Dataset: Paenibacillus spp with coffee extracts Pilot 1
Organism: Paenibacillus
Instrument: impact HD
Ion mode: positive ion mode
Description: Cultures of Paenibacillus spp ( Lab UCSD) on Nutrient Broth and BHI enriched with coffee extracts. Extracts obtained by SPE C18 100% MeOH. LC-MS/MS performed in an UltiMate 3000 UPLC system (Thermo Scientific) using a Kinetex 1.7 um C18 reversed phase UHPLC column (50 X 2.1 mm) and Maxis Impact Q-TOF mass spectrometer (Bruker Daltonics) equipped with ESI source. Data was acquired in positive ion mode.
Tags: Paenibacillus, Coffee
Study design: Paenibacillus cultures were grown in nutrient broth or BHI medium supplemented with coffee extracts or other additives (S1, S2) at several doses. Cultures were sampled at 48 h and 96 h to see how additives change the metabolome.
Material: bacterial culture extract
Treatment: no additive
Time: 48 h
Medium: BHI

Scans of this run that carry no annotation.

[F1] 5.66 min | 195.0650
Weak (0-20%) | 98.0248; 123.0121; 124.0797; 139.0401; 154.0450
Strong (20-100%) | 110.0385; 138.0373; 195.0655

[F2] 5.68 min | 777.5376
Strong (20-100%) | 777.5375

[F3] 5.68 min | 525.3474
Weak (0-20%) | 229.1344
Strong (20-100%) | 525.3472

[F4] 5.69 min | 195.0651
Weak (0-20%) | 83.0224; 98.0251; 109.0067; 123.0113; 139.0405; 154.0460
Strong (20-100%) | 110.0379; 138.0368; 195.0641

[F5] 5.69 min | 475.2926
Weak (0-20%) | 252.0339; 308.0992; 364.1653; 473.3041
Strong (20-100%) | 251.0294; 307.0956; 363.1614

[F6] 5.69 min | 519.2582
Weak (0-20%) | 117.0592; 123.0858; 129.0764; 171.0480; 175.1076; 211.1248; 251.0287; 307.0909; 331.1966; 363.1596; 364.1594; 389.2437; 444.3798; 446.4063; 447.2921; 496.3018; 496.8058; 517.3305; 517.4673
Strong (20-100%) | 519.2574

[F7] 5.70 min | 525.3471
Weak (0-20%) | 524.3231; 524.8325
Strong (20-100%) | 525.3463

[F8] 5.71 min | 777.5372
Weak (0-20%) | 773.9792; 774.5049; 775.5209
Strong (20-100%) | 777.5366

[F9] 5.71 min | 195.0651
Weak (0-20%) | 83.0218; 98.0254; 109.0076; 123.0117; 139.0414; 154.0475
Strong (20-100%) | 110.0376; 138.0373; 195.0639

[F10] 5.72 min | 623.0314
Weak (0-20%) | 125.9608; 287.9326; 289.9296; 290.9114; 291.9227; 311.9345; 329.9466; 331.9408; 333.9382; 351.9486; 352.9340; 353.9451; 373.9538; 395.9548; 413.9705; 415.9634; 457.9769; 478.9832; 541.0038; 619.4368; 620.4162; 620.9133; 621.4153
Strong (20-100%) | 393.9615; 455.9811; 475.9885; 477.9855; 540.0035; 558.0145; 623.0324

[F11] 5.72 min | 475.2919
Weak (0-20%) | 104.9574; 176.0408; 186.9702; 269.0418; 308.0995; 309.1116; 364.1642
Strong (20-100%) | 251.0299; 252.0324; 307.0950; 363.1617; 473.3020

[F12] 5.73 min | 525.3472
Weak (0-20%) | 229.1369; 523.3177
Strong (20-100%) | 525.3469

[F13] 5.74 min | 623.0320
Weak (0-20%) | 125.9608; 267.9253; 269.9205; 289.9290; 290.9123; 291.9239; 309.9386; 311.9348; 329.9479; 331.9427; 333.9401; 351.9505; 352.9338; 353.9459; 373.9540; 395.9564; 411.9726; 413.9705; 415.9650; 457.9772; 478.9832; 541.0053; 619.4385; 620.4151; 620.9130; 621.4197
Strong (20-100%) | 393.9619; 455.9825; 475.9889; 477.9843; 540.0041; 558.0130; 623.0320

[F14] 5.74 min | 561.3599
Weak (0-20%) | 131.0419; 229.1354; 360.1850; 519.2527; 524.3397; 526.3517; 526.8558; 558.3526; 559.5125
Strong (20-100%) | 525.3469; 525.8485; 561.3581

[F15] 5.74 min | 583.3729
Weak (0-20%) | 70.0239; 117.0236; 171.0522; 214.9453; 228.9629; 429.2703; 497.2600; 519.2572; 520.2628; 525.3494; 546.3558; 547.3574; 547.8737; 548.3599; 554.3719; 554.8692; 555.3896; 555.8752; 558.0275; 580.3516; 581.3770
Strong (20-100%) | 583.3725

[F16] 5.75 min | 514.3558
Strong (20-100%) | 104.9583; 117.0588; 147.0466; 186.9742; 228.9623; 233.1490; 244.1113; 245.1007; 256.2468; 257.2474; 283.2502; 307.0977; 331.1990; 363.1631; 389.2436; 444.3859; 447.2974; 472.2891; 473.2977; 505.3330; 511.3276; 512.5101

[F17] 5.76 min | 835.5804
Strong (20-100%) | 835.5803

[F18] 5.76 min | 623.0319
Weak (0-20%) | 125.9605; 269.9199; 274.9181; 287.9328; 289.9274; 290.9120; 291.9242; 311.9326; 329.9469; 331.9423; 333.9372; 351.9492; 352.9346; 353.9447; 373.9550; 391.9669; 395.9606; 413.9685; 415.9653; 457.9756; 478.9868; 541.0056; 559.0167; 619.8842; 620.4095; 620.9088; 621.4116
Strong (20-100%) | 393.9607; 455.9818; 475.9899; 477.9839; 540.0031; 558.0151; 623.0310

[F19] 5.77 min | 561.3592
Weak (0-20%) | 117.0209; 229.1358; 263.1234; 360.1794; 519.2595; 524.3373; 524.8499; 526.3489; 526.8502; 558.3495; 559.3586; 559.5108; 559.8582
Strong (20-100%) | 525.3459; 525.8491; 561.3584

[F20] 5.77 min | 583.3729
Weak (0-20%) | 117.0211; 183.1288; 214.9498; 228.9620; 344.1662; 429.2399; 429.2777; 447.2485; 497.2690; 519.2576; 520.2599; 554.3666; 554.8689; 555.3750; 558.0147; 581.3743
Strong (20-100%) | 583.3720

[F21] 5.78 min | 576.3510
Weak (0-20%) | 70.0252; 86.0599; 116.0394; 117.0580; 138.0380; 166.0336; 179.1147; 184.1284; 206.1068; 212.1263; 213.1349; 217.0945; 229.1380; 252.1364; 324.2136; 327.1946; 363.1617; 439.2860; 461.2791; 462.2881; 519.2634; 520.2543; 546.3583; 565.8590; 573.3524; 573.8587; 574.3470
Strong (20-100%) | 110.0387; 178.1078; 183.1249; 211.1228; 223.1355; 224.1381; 251.1323; 326.1947; 572.8515

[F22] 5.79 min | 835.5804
Strong (20-100%) | 835.5800

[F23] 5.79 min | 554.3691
Weak (0-20%) | 245.0962; 326.1978; 524.3433; 552.6746
Strong (20-100%) | 554.3687

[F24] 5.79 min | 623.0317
Weak (0-20%) | 125.9617; 204.9519; 245.9196; 269.9223; 274.9173; 287.9336; 289.9279; 290.9116; 291.9217; 309.9377; 311.9346; 329.9445; 331.9410; 333.9370; 351.9504; 353.9455; 373.9536; 391.9641; 395.9609; 411.9731; 413.9680; 415.9655; 457.9760; 478.9825; 541.0047; 559.0151; 619.8856; 620.4040; 620.9125
Strong (20-100%) | 393.9622; 455.9818; 475.9889; 477.9844; 540.0038; 558.0146; 623.0318

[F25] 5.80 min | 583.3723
Weak (0-20%) | 104.9619; 127.0578; 214.9442; 228.9631; 371.1931; 411.7223; 496.7502; 497.2687; 520.2578; 546.3630; 546.8651; 554.8714; 555.3749; 558.0208; 579.6723; 580.0131; 580.3086
Strong (20-100%) | 519.2579; 554.3671; 583.3715

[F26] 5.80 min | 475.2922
Weak (0-20%) | 104.9596; 186.9696; 229.1355; 252.0345; 364.1649; 473.3041
Strong (20-100%) | 251.0288; 307.0961; 308.0992; 363.1625

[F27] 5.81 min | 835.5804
Strong (20-100%) | 835.5804

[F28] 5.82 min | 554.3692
Weak (0-20%) | 552.6741
Strong (20-100%) | 554.3682

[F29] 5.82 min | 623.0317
Weak (0-20%) | 267.9251; 269.9205; 287.9325; 289.9292; 290.9121; 291.9242; 311.9352; 329.9456; 331.9418; 349.9552; 351.9474; 353.9462; 373.9543; 395.9586; 413.9689; 415.9646; 457.9775; 478.9791; 541.0031; 554.3666; 554.8687; 559.0169; 619.8860; 620.3964
Strong (20-100%) | 393.9621; 455.9824; 475.9892; 477.9851; 540.0030; 558.0143; 623.0314

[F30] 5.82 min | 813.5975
Weak (0-20%) | 81.0316; 97.0302; 101.0600; 115.0432; 117.0583; 158.1001; 159.1096; 175.1094; 231.1369; 233.1530; 519.2579; 777.4891; 781.5134; 781.9946; 784.4787; 810.5165; 810.5718; 811.0262; 811.4801
Strong (20-100%) | 99.0461; 157.0959

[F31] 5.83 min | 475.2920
Weak (0-20%) | 104.9578; 172.9549; 174.9892; 252.0309; 308.1001; 364.1650
Strong (20-100%) | 251.0289; 307.0961; 363.1615

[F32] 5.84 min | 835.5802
Strong (20-100%) | 835.5800

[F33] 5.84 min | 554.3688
Weak (0-20%) | 553.3448; 553.8477
Strong (20-100%) | 554.3685

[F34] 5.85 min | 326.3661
Weak (0-20%) | 147.0472; 184.1837; 187.2012
Strong (20-100%) | 186.1983; 326.3653

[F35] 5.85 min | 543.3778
Weak (0-20%) | 118.0633; 123.0859; 157.0761; 216.1144; 233.1517; 255.1482; 288.1464; 384.1858; 472.4089; 487.3162; 488.3184
Strong (20-100%) | 117.0585; 175.1071; 200.1168; 215.1159; 313.1840; 331.1943; 371.2325; 389.2403; 390.2444; 429.2713; 447.2836; 503.3181; 505.3270; 541.5295

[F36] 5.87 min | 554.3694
Weak (0-20%) | 553.3575; 553.8595
Strong (20-100%) | 554.3689

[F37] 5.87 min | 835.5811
Weak (0-20%) | 833.5621
Strong (20-100%) | 835.5801

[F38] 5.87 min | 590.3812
Weak (0-20%) | 519.2554; 555.3716; 555.8703
Strong (20-100%) | 554.3685; 554.8718; 590.3802

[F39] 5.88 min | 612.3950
Weak (0-20%) | 117.0219; 147.0527; 228.9655; 353.2566; 546.3494; 554.3655; 568.3636; 575.3771; 576.3802; 576.8837; 583.3896; 583.8948; 584.4005; 592.3842; 609.3670; 610.4016
Strong (20-100%) | 612.3938

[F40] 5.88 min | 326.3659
Weak (0-20%) | 71.0449; 86.0626; 184.1823; 187.2012
Strong (20-100%) | 186.1972; 326.3656
